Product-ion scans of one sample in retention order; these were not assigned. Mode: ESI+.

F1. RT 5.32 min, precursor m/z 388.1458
strong (>30%): 341.1360 365.1313
medium (5-30%): 165.0908 177.1144 239.1285 295.2414 347.1177 351.2556 383.1731 386.2768

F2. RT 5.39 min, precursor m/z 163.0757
strong (>30%): 93.0720 105.0340 124.0580 129.0228 163.0732
medium (5-30%): 125.9898 142.9928 144.0838 160.0790

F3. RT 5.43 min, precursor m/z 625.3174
strong (>30%): 311.1206 625.3160
medium (5-30%): 215.1077 249.1536 275.2020 335.2205 337.1096 337.2363 415.4318 622.3520

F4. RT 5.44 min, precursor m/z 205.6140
strong (>30%): 105.0325 109.1114 122.0927 123.1156 143.0522 149.0928 152.0594 194.1088 195.0482 204.0504

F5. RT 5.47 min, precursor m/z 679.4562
strong (>30%): 337.1041 365.1359 366.1378 679.4592
medium (5-30%): 335.2195 338.1115 365.1923 367.2072 367.2485 677.3919

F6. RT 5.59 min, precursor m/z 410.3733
strong (>30%): 338.3433 376.3210 410.3733
medium (5-30%): 135.1195 149.0616 348.3259 349.3293 358.3172 377.3223 393.3547

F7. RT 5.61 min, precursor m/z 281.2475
strong (>30%): 95.0846 97.1005 105.0353 107.0884 109.1012 147.1161 184.0796 255.2729 263.2387 272.1270

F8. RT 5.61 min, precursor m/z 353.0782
strong (>30%): 95.0892 149.1342 161.1373 163.1322 233.1962 259.2078 261.2207 268.0753 333.1801 337.2452

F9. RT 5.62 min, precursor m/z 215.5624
strong (>30%): 105.0342 116.9976 160.9922 195.0441
medium (5-30%): 109.0991 158.0705 173.1520 195.1748 197.0067 204.0542

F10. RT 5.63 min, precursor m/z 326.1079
strong (>30%): 105.0331 149.0593 326.1085
medium (5-30%): 107.0885 150.0629 168.0752 173.1259 250.8388 273.1875 309.2401

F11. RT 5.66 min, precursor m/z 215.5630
strong (>30%): 105.0328 117.0020 160.9893 167.0227 174.9567 192.9757 197.0090 202.1043 203.0466 210.2457

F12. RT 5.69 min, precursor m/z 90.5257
strong (>30%): 79.5239 88.0221
medium (5-30%): 79.2405 85.5229 88.5251 89.0220
weak (<5%): 88.9301

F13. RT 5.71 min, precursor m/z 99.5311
strong (>30%): 88.0241 97.0281
medium (5-30%): 79.0177 95.0525 97.0086

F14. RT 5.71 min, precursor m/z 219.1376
strong (>30%): 105.0353 195.0488 196.1200 205.1285
medium (5-30%): 160.9902 186.1073 195.1152 196.0517 204.0559 208.1296

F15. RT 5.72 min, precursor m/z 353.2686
strong (>30%): 151.1490 163.1476 187.1459 229.1157 261.2206 262.2389 313.1841 331.2010 351.2025 353.2642

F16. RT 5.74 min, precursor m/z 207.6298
strong (>30%): 105.0329 123.0834 133.0511 142.0506 195.0482 195.0749 196.1237 197.0102 204.1170 205.1276

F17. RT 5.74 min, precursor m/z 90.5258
strong (>30%): 79.0180 83.8343 88.0220
medium (5-30%): 87.0039

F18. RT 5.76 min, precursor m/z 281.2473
strong (>30%): 95.0872 121.1000 129.0928 174.0635 179.1655 193.1660 197.1489 245.2236 279.2339 281.2441

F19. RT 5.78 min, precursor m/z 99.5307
strong (>30%): 88.0218 97.0280 99.5311

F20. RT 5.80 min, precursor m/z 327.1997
strong (>30%): 119.0886 129.0138 132.0988 149.0582 163.0740 185.0222 225.1066 262.1159 291.1969 325.0611

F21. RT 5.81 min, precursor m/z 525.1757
strong (>30%): 525.1807
medium (5-30%): 97.0320 157.0846 202.1239 217.1392 261.1093 263.1650 378.1748 509.2718 521.3173

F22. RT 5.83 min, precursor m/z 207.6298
strong (>30%): 105.0323 133.1038 150.0631 160.9910 162.0092 165.1189 176.1288 185.1087 195.0498 196.1256

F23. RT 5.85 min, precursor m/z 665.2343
strong (>30%): 337.1049 351.1210 352.1217
medium (5-30%): 215.0642 337.2320 338.1126 352.1585 367.1547 663.4158 663.4231

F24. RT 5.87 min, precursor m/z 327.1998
strong (>30%): 127.0366 149.0622 163.0768 225.1247 280.2619 291.1531 293.2050 303.1754 327.1974
medium (5-30%): 91.0501

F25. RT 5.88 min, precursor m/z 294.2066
strong (>30%): 277.2166 294.2093
medium (5-30%): 93.0685 95.0852 103.0933 113.0975 125.0979 151.1197 179.1419 292.2143

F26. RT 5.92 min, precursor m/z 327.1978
strong (>30%): 105.0730 163.0741 314.1393 327.1984
medium (5-30%): 131.0862 137.1320 149.0602 183.0480 247.2089 305.1587

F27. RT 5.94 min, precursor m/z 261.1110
strong (>30%): 111.0453 125.9899 150.8094 161.1220 175.0383 177.8190 199.1193 216.1795 227.7904 237.1691

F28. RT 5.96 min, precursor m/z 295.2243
strong (>30%): 91.0577 111.0440 237.2162 259.2091 277.2150 278.2137 279.2321 295.2209
medium (5-30%): 105.0689 257.2559

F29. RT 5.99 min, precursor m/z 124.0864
strong (>30%): 124.0861
medium (5-30%): 101.0305

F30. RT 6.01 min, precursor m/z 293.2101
strong (>30%): 293.2076
medium (5-30%): 125.0989 126.1038 153.0517 169.0923 214.1090 223.1304 274.1479 275.2354 291.1937

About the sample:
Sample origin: Homo sapiens
Instrument: maXis (Bruker Daltonics maXis series)
Preparation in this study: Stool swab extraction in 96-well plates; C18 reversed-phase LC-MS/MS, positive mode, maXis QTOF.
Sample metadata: material: human stool
Title: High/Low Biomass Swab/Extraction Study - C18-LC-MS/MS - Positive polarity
